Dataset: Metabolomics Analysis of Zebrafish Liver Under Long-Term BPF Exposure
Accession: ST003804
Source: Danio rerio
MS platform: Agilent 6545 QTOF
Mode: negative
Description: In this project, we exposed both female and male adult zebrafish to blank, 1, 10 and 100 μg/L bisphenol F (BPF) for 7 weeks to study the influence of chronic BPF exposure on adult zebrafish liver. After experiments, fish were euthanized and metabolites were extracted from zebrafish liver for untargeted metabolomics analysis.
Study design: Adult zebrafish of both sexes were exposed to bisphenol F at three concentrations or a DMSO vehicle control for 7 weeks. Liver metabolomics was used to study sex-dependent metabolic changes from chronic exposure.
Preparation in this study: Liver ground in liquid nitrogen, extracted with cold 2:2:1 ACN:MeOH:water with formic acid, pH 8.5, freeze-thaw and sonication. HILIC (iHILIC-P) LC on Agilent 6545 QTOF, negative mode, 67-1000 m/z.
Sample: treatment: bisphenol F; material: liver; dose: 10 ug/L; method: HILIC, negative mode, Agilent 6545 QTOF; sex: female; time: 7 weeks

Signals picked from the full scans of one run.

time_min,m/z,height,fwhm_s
0.17,491.0,2.9e2,23
0.23,495.0,2.9e2,8
0.42,957.0,2.9e2,9
0.52,196.0,3.2e2,12
0.63,136.0,4.1e2,17
0.66,258.9,4.5e2,14
0.66,171.1,2.6e2,9
0.68,101.0,4.0e2,16
0.68,93.0,3.7e2,19
0.73,499.2,2.7e2,8
0.75,154.9,4.1e2,13
0.75,272.9,2.6e2,9
0.78,210.9,4.0e2,12
0.78,485.1,3.4e2,14
0.78,232.9,2.8e2,9
0.80,343.1,3.5e2,12
0.90,966.0,2.7e2,14
0.91,481.3,3.9e2,5
0.91,381.2,2.8e2,4
0.93,369.3,4.2e2,4
0.95,386.2,4.5e2,5
0.98,125.9,3.9e2,9
0.98,621.4,3.9e2,4
0.98,299.3,3.8e2,6
1.01,221.2,4.2e2,7
1.01,810.5,4.1e2,9
1.03,812.5,4.4e2,6
1.03,313.1,4.2e2,8
1.03,239.1,3.2e2,6
1.05,205.2,3.6e2,6
1.06,772.5,4.5e2,12
1.06,784.5,3.1e2,4
1.06,960.6,2.6e2,4
1.08,862.6,3.2e2,9
1.18,966.0,3.3e2,9
1.21,747.6,4.2e2,7
1.21,85.0,3.8e2,9
1.33,147.0,3.4e2,7
1.34,105.9,4.2e2,16
1.34,173.1,3.6e2,6
1.36,229.1,3.8e2,7
1.38,154.9,3.0e2,9
1.41,208.9,4.1e2,15
1.49,562.9,2.4e2,13
1.51,742.4,3.6e2,12
1.53,83.0,4.4e2,30
1.56,171.1,2.8e2,4
1.58,75.0,3.6e2,11
1.59,92.0,3.7e2,8
1.66,150.0,4.0e2,98
1.69,834.5,3.6e2,10
1.71,791.5,4.3e2,9
1.71,846.6,4.0e2,9
1.71,819.5,3.5e2,7
1.73,848.6,4.0e2,7
1.73,529.3,2.9e2,5
1.74,742.4,4.4e2,7
1.74,381.2,4.0e2,10
1.74,788.5,3.6e2,8
1.74,553.3,3.6e2,6
1.76,203.9,4.4e2,10
1.76,966.0,4.2e2,34
1.76,105.9,3.7e2,11
1.78,165.0,3.0e2,8
1.78,139.0,2.9e2,6
1.79,265.1,3.5e2,8
1.81,241.1,3.4e2,6
1.86,143.0,3.2e2,34
1.88,89.0,3.2e2,20
1.96,81.0,3.4e2,14
1.96,284.3,3.4e2,19
1.97,83.0,3.6e2,9
1.99,408.0,4.4e2,5
2.01,339.2,3.1e2,23
2.01,256.2,3.0e2,10
2.02,180.0,3.4e2,5
2.02,229.0,3.1e2,6
2.09,238.1,3.2e2,14
2.11,256.2,3.2e2,11
2.12,331.1,3.5e2,8
2.14,85.0,4.4e2,23
2.16,258.9,4.4e2,122
2.17,161.0,4.3e2,15
2.21,323.1,4.4e2,9
2.21,171.1,2.7e2,22
2.22,175.0,2.7e2,9
2.26,100.0,3.2e2,4
2.27,159.0,2.7e2,8
2.31,232.9,3.6e2,12
2.31,256.2,2.8e2,6
2.34,89.0,3.4e2,21
2.36,537.2,3.5e2,9
2.39,154.9,4.4e2,36
2.42,191.1,3.3e2,6
2.44,256.2,3.5e2,10
2.47,328.1,4.0e2,8
2.49,189.0,3.4e2,11
2.49,258.0,3.0e2,5
2.55,405.1,2.6e2,10
2.57,256.2,3.5e2,21
2.60,273.1,4.0e2,6
2.60,236.0,3.2e2,7
2.70,188.1,3.4e2,11
2.70,81.0,2.9e2,10
2.74,205.0,3.1e2,7
2.75,329.1,4.2e2,10
2.75,149.0,3.8e2,17
2.75,395.0,3.6e2,12
2.79,259.1,3.6e2,16
2.82,533.2,3.6e2,6
2.82,302.1,3.5e2,8
2.84,477.2,3.9e2,10
2.85,340.0,2.7e2,7
2.87,71.0,2.8e2,11
2.89,256.2,3.1e2,4
2.92,343.1,3.0e2,4
2.94,101.0,4.4e2,61
2.97,235.0,4.4e2,14
2.97,256.2,3.8e2,8
3.02,256.2,3.5e2,16
3.02,284.3,3.0e2,6
3.02,154.9,3.0e2,27
3.02,199.2,2.3e2,7
3.04,384.0,3.6e2,15
3.04,238.1,2.8e2,10
3.07,180.0,3.9e2,19
3.07,966.0,3.2e2,72
3.09,198.0,4.0e2,12
3.09,208.9,3.0e2,16
3.10,212.0,3.6e2,15
3.12,93.0,4.2e2,97
3.12,203.0,2.5e2,13
3.14,171.1,3.2e2,39
3.22,123.9,3.9e2,114
3.25,272.9,4.4e2,111
3.25,410.1,3.9e2,17
3.25,322.1,3.8e2,18
3.27,392.1,3.2e2,13
3.27,85.0,3.0e2,7
3.33,351.0,4.3e2,14
3.33,204.0,3.7e2,11
3.35,135.0,4.3e2,13
3.35,159.0,3.3e2,16
3.37,208.9,2.8e2,13
3.38,101.0,4.6e2,29
3.40,239.1,3.1e2,5
3.47,154.9,3.6e2,35
3.47,297.2,3.5e2,51
3.50,369.1,4.0e2,34
3.50,256.2,2.6e2,6
3.52,167.1,2.8e2,9
3.57,93.0,3.2e2,13
3.58,216.1,4.0e2,15
3.63,560.9,3.7e2,166
3.67,81.0,3.2e2,15
3.68,85.0,4.3e2,20
3.68,80.0,3.5e2,23
3.70,171.1,2.6e2,8
3.75,85.0,4.5e2,9
3.83,383.0,3.4e2,8
3.85,102.0,2.4e2,9
3.86,143.1,4.3e2,4
3.86,136.0,3.7e2,35
3.86,189.0,3.2e2,6
3.88,184.1,3.4e2,35
3.90,338.0,4.3e2,11
3.90,101.0,4.0e2,37
3.95,173.0,2.9e2,6
4.01,87.0,3.0e2,14
4.11,126.0,3.3e2,5
4.18,155.0,3.8e2,24
4.20,188.1,4.4e2,9
4.36,501.7,4.1e2,6
4.36,966.0,2.5e2,12
4.40,136.0,3.3e2,14
4.45,141.0,3.9e2,26
4.49,277.0,3.5e2,8
4.51,256.1,4.1e2,24
4.51,322.1,3.5e2,7
4.51,336.1,2.7e2,7
4.51,966.0,2.4e2,5
4.53,182.1,3.8e2,8
4.54,174.0,2.8e2,4
4.56,157.1,3.9e2,8
4.58,99.0,3.3e2,14
4.59,173.0,2.9e2,13
4.61,293.2,2.7e2,6
4.63,337.0,2.5e2,7
4.66,102.1,3.9e2,8
4.66,157.1,3.7e2,12
4.68,169.9,4.0e2,8
4.69,167.9,3.3e2,11
4.71,253.9,3.8e2,9
4.73,101.0,3.8e2,45
4.76,169.1,3.3e2,6
4.78,87.0,4.2e2,16
4.78,157.1,3.2e2,35
4.79,153.0,4.2e2,4
4.79,171.0,3.8e2,4
4.79,560.9,3.8e2,7
